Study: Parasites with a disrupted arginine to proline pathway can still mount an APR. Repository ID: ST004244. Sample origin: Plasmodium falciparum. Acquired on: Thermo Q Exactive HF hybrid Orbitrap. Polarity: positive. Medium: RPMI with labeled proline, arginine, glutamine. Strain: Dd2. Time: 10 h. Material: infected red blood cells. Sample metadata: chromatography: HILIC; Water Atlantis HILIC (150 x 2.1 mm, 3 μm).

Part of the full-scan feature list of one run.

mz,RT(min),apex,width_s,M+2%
455.187,6.22,7.6e5,3,3
250.079,6.22,1.1e6,4,-
158.027,6.23,1.8e6,1,-
141.000,6.23,6.0e5,2,-
101.071,6.23,5.9e5,4,-
187.225,6.24,2.3e6,2,-
236.114,6.24,8.6e5,22,-
195.087,6.24,8.3e5,5,-
165.113,6.24,6.1e5,3,-
171.149,6.25,3.3e5,7,-
131.162,6.25,6.3e5,3,-
158.027,6.26,1.6e6,2,-
194.154,6.26,3.1e5,4,-
141.000,6.26,5.2e5,2,-
369.383,6.27,1.7e6,3,3
103.955,6.27,3.4e5,2,-
141.000,6.28,5.9e5,2,-
143.118,6.28,3.4e5,3,-
194.115,6.29,5.8e5,14,-
189.123,6.30,3.7e5,5,-
127.073,6.31,1.0e6,2,-
195.088,6.32,8.1e5,3,-
102.128,6.32,5.4e5,8,-
118.065,6.32,6.0e5,5,-
235.180,6.33,1.3e6,2,-
127.073,6.33,1.2e6,2,-
100.075,6.34,2.9e6,3,-
195.088,6.34,8.2e5,4,-
196.169,6.34,3.0e6,12,-
235.180,6.34,1.7e6,1,1
182.985,6.34,5.7e5,1,-
172.133,6.34,5.6e5,11,-
171.149,6.34,3.2e5,3,-
141.000,6.35,5.8e5,1,-
170.081,6.35,3.3e5,4,-
127.073,6.36,6.3e5,2,-
158.027,6.36,1.7e6,2,-
502.292,6.36,4.6e5,3,5
118.065,6.37,5.3e5,1,-
146.980,6.37,9.3e5,2,-
194.154,6.37,3.2e5,8,-
158.027,6.38,1.5e6,1,-
171.149,6.38,3.3e5,4,-
100.076,6.39,2.7e6,1,-
130.159,6.39,2.5e6,3,-
170.081,6.39,3.9e5,7,-
74.096,6.40,8.0e5,23,-
118.065,6.40,6.0e5,5,-
158.027,6.40,1.5e6,1,-
124.087,6.41,2.9e6,2,-
100.075,6.41,2.7e6,2,-
195.088,6.41,8.2e5,4,-
158.027,6.42,1.5e6,2,-
143.118,6.42,7.9e5,5,-
251.175,6.42,4.6e5,4,-
102.128,6.43,6.9e5,6,-
158.027,6.43,1.5e6,3,-
187.225,6.43,1.5e6,2,-
101.071,6.43,5.8e5,2,-
199.189,6.43,4.5e5,1,-
144.982,6.44,1.7e6,12,-
130.159,6.45,2.0e6,4,-
118.065,6.45,5.6e5,3,-
172.133,6.45,4.8e5,10,-
141.000,6.46,4.9e5,2,-
171.149,6.47,3.3e5,3,-
141.000,6.48,4.9e5,2,-
210.135,6.48,5.9e5,4,-
195.088,6.49,7.6e5,1,-
100.076,6.49,2.9e6,2,-
130.159,6.49,1.6e6,10,-
158.027,6.50,1.4e6,4,-
141.000,6.50,5.1e5,4,-
143.118,6.51,1.1e6,5,-
195.036,6.51,5.5e5,1,-
197.173,6.51,4.2e5,27,-
386.381,6.53,6.2e5,3,-
118.065,6.53,4.9e5,1,-
385.378,6.54,2.7e6,3,-
195.087,6.54,7.8e5,3,-
196.169,6.55,3.0e6,12,-
156.138,6.55,3.3e5,1,-
194.154,6.55,3.1e5,20,-
143.118,6.55,1.3e6,4,-
163.133,6.55,3.2e5,14,-
100.075,6.56,2.8e6,2,-
158.027,6.58,1.6e6,3,-
216.085,6.58,9.0e5,14,-
141.000,6.58,5.7e5,7,-
143.118,6.59,1.3e6,2,-
118.065,6.59,5.2e5,2,-
171.149,6.59,4.3e5,5,-
195.036,6.60,1.7e6,8,-
165.113,6.60,1.4e6,18,-
156.138,6.60,7.4e5,5,-
116.107,6.61,3.4e5,6,-
139.123,6.61,8.7e5,4,-
195.087,6.61,7.2e5,3,-
143.118,6.62,1.3e6,1,-
101.071,6.62,1.2e6,3,-
100.112,6.62,1.0e6,3,-
171.149,6.62,3.7e5,3,-
125.090,6.62,3.4e5,12,-
118.065,6.62,5.3e5,4,-
100.075,6.65,2.6e6,7,-
74.096,6.65,1.1e6,13,-
100.075,6.66,2.4e6,1,-
187.225,6.66,1.4e6,4,-
184.073,6.66,4.8e5,2,-
766.572,6.66,1.5e6,3,12
74.096,6.66,1.1e6,1,-
155.154,6.67,4.3e5,4,-
158.027,6.67,1.4e6,3,-
216.085,6.67,8.0e5,1,-
74.096,6.68,1.0e6,2,-
184.073,6.68,6.8e5,1,-
796.583,6.68,1.0e6,4,-
165.113,6.68,7.3e5,2,-
794.603,6.68,5.0e5,6,-
114.066,6.68,3.2e5,3,-
796.618,6.68,3.2e5,4,14
195.087,6.69,4.4e5,4,-
86.950,6.69,4.4e5,2,-
772.619,6.69,3.2e5,7,16
770.604,6.69,3.3e5,3,-
102.128,6.71,9.6e5,17,-
216.085,6.71,7.8e5,5,-
86.950,6.71,7.1e5,2,-
794.567,6.71,6.3e5,4,-
141.000,6.71,5.1e5,2,-
87.510,6.71,4.4e5,1,-
87.062,6.71,3.3e5,4,-
205.097,6.72,4.2e5,3,-
87.622,6.72,1.5e6,2,-
102.128,6.72,1.3e6,1,-
768.588,6.72,1.0e6,3,-
798.599,6.72,4.2e5,4,-
140.143,6.72,3.4e5,4,-
188.070,6.72,3.1e5,3,-
744.589,6.72,2.1e6,3,12
742.573,6.72,9.7e5,4,-
87.734,6.72,7.6e5,1,-
86.951,6.72,5.8e5,4,-
778.536,6.72,4.3e5,4,-
87.174,6.73,8.6e5,2,-
428.372,6.75,2.5e6,3,-
102.128,6.75,2.0e6,3,-
87.622,6.75,1.9e6,3,-
87.398,6.75,1.9e6,3,-
87.399,6.75,1.2e6,4,-
87.623,6.75,1.1e6,4,-
87.174,6.75,9.8e5,2,-
730.573,6.75,9.7e5,3,13
87.734,6.75,9.6e5,3,-
87.510,6.75,9.5e5,3,-
87.511,6.75,6.2e5,3,-
87.175,6.75,6.2e5,2,-
87.735,6.75,6.0e5,3,-
197.151,6.75,5.1e5,3,-
743.577,6.75,4.7e5,3,-
196.648,6.75,4.7e5,3,-
87.286,6.75,4.3e5,3,-
196.651,6.75,3.8e5,4,-
197.154,6.75,3.6e5,3,-
777.607,6.75,3.3e5,3,-
84.508,6.75,2.3e6,2,-
124.087,6.76,1.9e6,4,-
86.065,6.76,4.2e5,3,-
770.567,6.77,1.1e6,4,-
752.519,6.77,3.4e5,2,-
426.357,6.77,3.3e5,4,-
102.128,6.77,1.4e6,3,-
761.544,6.77,6.5e5,4,-
84.619,6.78,2.5e6,1,-
190.144,6.78,1.9e6,5,-
84.284,6.78,1.6e6,5,-
198.185,6.79,2.1e6,2,-
84.620,6.79,2.0e6,3,-
190.146,6.79,1.8e6,4,-
190.395,6.79,8.4e5,5,-
84.731,6.79,7.5e5,4,-
190.397,6.79,6.5e5,5,-
189.640,6.79,4.6e5,4,-
189.643,6.79,3.4e5,5,-
100.075,6.79,1.8e6,2,-
84.284,6.79,1.7e6,3,-
84.731,6.79,7.6e5,5,-
84.619,6.80,2.8e6,3,-
744.552,6.81,2.8e6,4,-
82.950,6.81,5.2e5,4,-
82.951,6.81,3.4e5,4,-
84.060,6.81,3.3e5,4,-
198.185,6.82,2.5e6,3,-
184.073,6.83,2.8e6,2,-
196.169,6.83,1.8e6,2,-
81.393,6.83,1.8e6,2,-
745.556,6.83,1.6e6,4,-
768.550,6.83,4.9e5,10,-
81.505,6.83,4.7e5,3,-
81.618,6.83,2.8e6,3,-
124.087,6.83,2.1e6,2,-
754.534,6.83,1.8e6,4,-
81.729,6.83,1.2e6,3,-
742.536,6.83,7.8e5,4,-
81.729,6.83,7.8e5,3,-
183.640,6.83,7.1e5,3,-
81.505,6.83,7.1e5,3,-
183.642,6.83,5.3e5,3,-
183.136,6.83,4.9e5,3,-
183.139,6.83,3.5e5,4,-
125.000,6.83,3.3e5,8,-
81.394,6.84,1.5e6,3,-
81.617,6.84,2.6e6,3,-
158.027,6.84,1.4e6,11,-
141.958,6.84,7.1e5,1,-
258.169,6.85,9.0e5,5,-
74.096,6.85,5.5e5,2,-
718.536,6.86,3.0e6,4,-
196.169,6.86,2.2e6,3,-
728.520,6.86,1.9e6,4,-
774.563,6.86,6.9e5,4,-
124.087,6.86,2.7e6,2,-
81.618,6.86,1.1e6,2,-
793.616,6.86,5.6e5,3,13
78.503,6.87,5.0e5,3,-
726.503,6.87,3.8e5,3,-
702.505,6.87,5.1e5,2,-
78.503,6.87,3.3e5,3,-
195.087,6.88,3.8e5,4,-
198.185,6.88,3.0e6,1,-
101.071,6.88,1.0e6,2,-
765.584,6.88,3.5e5,2,-
692.521,6.89,8.5e5,4,-
128.131,6.89,3.2e5,1,-
100.075,6.89,2.3e6,6,-
141.000,6.89,5.2e5,5,-
371.326,6.89,5.0e5,4,-
143.118,6.89,5.8e5,2,-
118.065,6.89,5.0e5,10,-
100.075,6.90,2.4e6,1,-
102.128,6.90,5.1e5,2,-
166.086,6.90,5.9e5,1,-
693.524,6.90,3.3e5,4,-
124.087,6.91,3.0e6,3,-
124.087,6.92,3.0e6,5,-
196.169,6.92,2.5e6,3,-
127.125,6.92,1.5e6,1,-
678.505,6.92,1.5e6,3,10
101.071,6.92,1.1e6,3,-
143.118,6.92,6.2e5,4,-
130.159,6.92,5.2e5,7,-
778.594,6.92,4.7e5,4,-
676.489,6.92,3.7e5,3,-
166.086,6.93,1.0e6,3,-
776.578,6.93,7.5e5,6,-
158.027,6.93,1.3e6,1,-
141.000,6.93,5.3e5,6,-
100.075,6.94,2.5e6,3,-
127.125,6.94,1.5e6,2,-
218.100,6.94,7.1e5,4,-
84.508,6.95,5.8e5,7,-
138.127,6.95,4.5e5,2,-
130.159,6.95,4.8e5,2,-
100.075,6.96,2.3e6,2,-
127.125,6.96,1.2e6,2,-
84.508,6.96,3.6e5,4,-
146.165,6.97,3.8e5,4,-
144.982,6.97,3.7e5,2,-
172.133,6.97,3.7e5,9,-
101.071,6.98,1.3e6,5,-
158.027,6.98,9.5e5,1,-
138.127,6.98,9.0e5,3,-
130.159,6.98,5.7e5,2,-
102.128,6.98,5.1e5,18,-
199.188,6.98,4.5e5,6,-
197.173,6.98,3.6e5,20,-
100.075,6.99,2.3e6,1,-
88.112,6.99,3.2e5,2,-
130.159,7.00,5.7e5,5,-
124.087,7.02,2.2e6,2,-
100.075,7.02,2.3e6,4,-
118.065,7.02,5.0e5,4,-
144.982,7.03,4.3e5,6,-
196.169,7.03,2.4e6,1,-
182.081,7.03,4.9e5,4,-
146.165,7.04,5.9e5,2,-
124.087,7.05,2.6e6,5,-
365.276,7.05,6.7e5,4,-
343.294,7.05,6.2e5,4,-
196.169,7.06,2.5e6,2,-
644.425,7.06,6.0e5,4,7
704.484,7.06,3.6e5,5,-
100.075,7.06,2.4e6,2,-
146.165,7.06,7.0e5,3,-
195.087,7.06,4.7e5,11,-
172.133,7.06,3.6e5,5,-
194.115,7.07,3.8e5,11,-
216.085,7.07,7.6e5,3,-
158.027,7.07,1.3e6,3,-
196.169,7.08,2.5e6,2,-
74.096,7.08,1.4e6,7,-
187.225,7.08,8.9e5,2,-
118.065,7.08,4.6e5,2,-
144.982,7.08,4.4e5,3,-
172.133,7.08,3.3e5,1,-
130.159,7.09,4.8e5,3,-
100.075,7.10,2.2e6,1,-
187.225,7.10,8.5e5,2,-
146.165,7.10,5.7e5,2,-
124.087,7.11,1.3e6,3,-
184.073,7.12,1.0e6,3,-
184.073,7.13,1.1e6,3,-
130.159,7.13,4.6e5,2,-
196.169,7.14,2.5e6,4,-
678.468,7.14,1.6e6,4,10
90.091,7.14,5.2e5,3,-
700.451,7.14,4.2e5,4,-
141.000,7.14,4.5e5,3,-
192.159,7.14,3.3e5,2,-
124.087,7.15,1.1e6,7,-
785.651,7.15,1.1e6,4,-
187.225,7.15,8.4e5,3,-
788.670,7.15,7.4e5,5,-
199.188,7.15,4.6e5,6,-
694.464,7.15,3.2e5,4,9
132.102,7.16,9.7e5,2,-
172.133,7.16,3.2e5,5,-
100.076,7.17,2.0e6,2,-
118.065,7.17,4.4e5,2,-
192.159,7.17,4.0e5,3,-
787.667,7.17,1.4e6,5,-
132.102,7.17,1.2e6,1,-
676.453,7.18,1.1e6,5,-
86.096,7.18,4.0e5,5,-
74.096,7.18,1.8e6,5,-
132.102,7.19,1.1e6,2,-
141.000,7.19,4.2e5,1,-
146.165,7.20,7.3e5,4,-
144.982,7.20,3.9e5,6,-
130.159,7.21,5.2e5,4,-
664.454,7.21,4.0e5,6,10
141.958,7.21,3.9e5,2,-
196.169,7.21,2.5e6,3,-
195.088,7.21,4.2e5,10,-
182.985,7.21,3.8e5,2,-
146.165,7.21,7.3e5,1,-
733.620,7.22,5.7e5,5,12
759.635,7.22,3.4e5,5,-
141.000,7.22,5.0e5,2,-
144.982,7.22,4.1e5,1,-
158.027,7.23,1.4e6,11,-
216.085,7.23,8.1e5,1,-
101.071,7.24,4.1e5,2,-
141.000,7.24,4.4e5,2,-
216.085,7.24,7.1e5,2,-
118.065,7.25,4.7e5,3,-
196.169,7.25,2.6e6,3,-
100.075,7.25,2.4e6,6,-
102.128,7.25,5.3e5,2,-
130.159,7.25,5.2e5,3,-
144.982,7.25,4.7e5,5,-
672.420,7.26,5.8e5,6,5
666.433,7.27,1.2e6,3,7
216.085,7.27,7.3e5,1,-
195.087,7.27,4.5e5,4,-
101.071,7.27,3.4e5,2,-
141.000,7.28,4.7e5,2,-
731.604,7.29,2.1e6,5,8
146.165,7.29,8.2e5,7,-
705.589,7.29,1.3e6,4,9
729.589,7.29,9.5e5,4,-
318.166,7.29,6.6e5,24,-
118.065,7.29,4.4e5,2,-
86.096,7.30,5.6e5,5,-
100.075,7.31,2.2e6,3,-
132.102,7.31,1.2e6,4,-
199.188,7.31,4.5e5,10,-
730.592,7.31,3.7e5,5,-
196.169,7.31,2.6e6,3,-
302.195,7.31,4.8e5,4,-
279.093,7.32,7.0e5,36,-
130.159,7.32,5.3e5,3,-
144.982,7.32,4.8e5,3,-
141.000,7.32,4.0e5,1,-
124.087,7.32,8.2e5,7,-
102.128,7.32,5.0e5,10,-
172.133,7.32,3.5e5,13,-
717.589,7.32,4.6e5,4,11
78.173,7.33,3.9e5,1,-
158.027,7.33,1.3e6,3,-
141.000,7.33,4.8e5,1,-
118.065,7.34,4.4e5,2,-
78.173,7.35,5.9e5,4,-
184.073,7.35,1.5e6,3,1
636.422,7.35,1.1e6,5,8
78.174,7.35,7.6e5,3,-
78.174,7.35,4.7e5,1,-
78.285,7.35,3.3e5,2,-
100.075,7.37,2.2e6,4,-
158.027,7.37,1.3e6,2,-
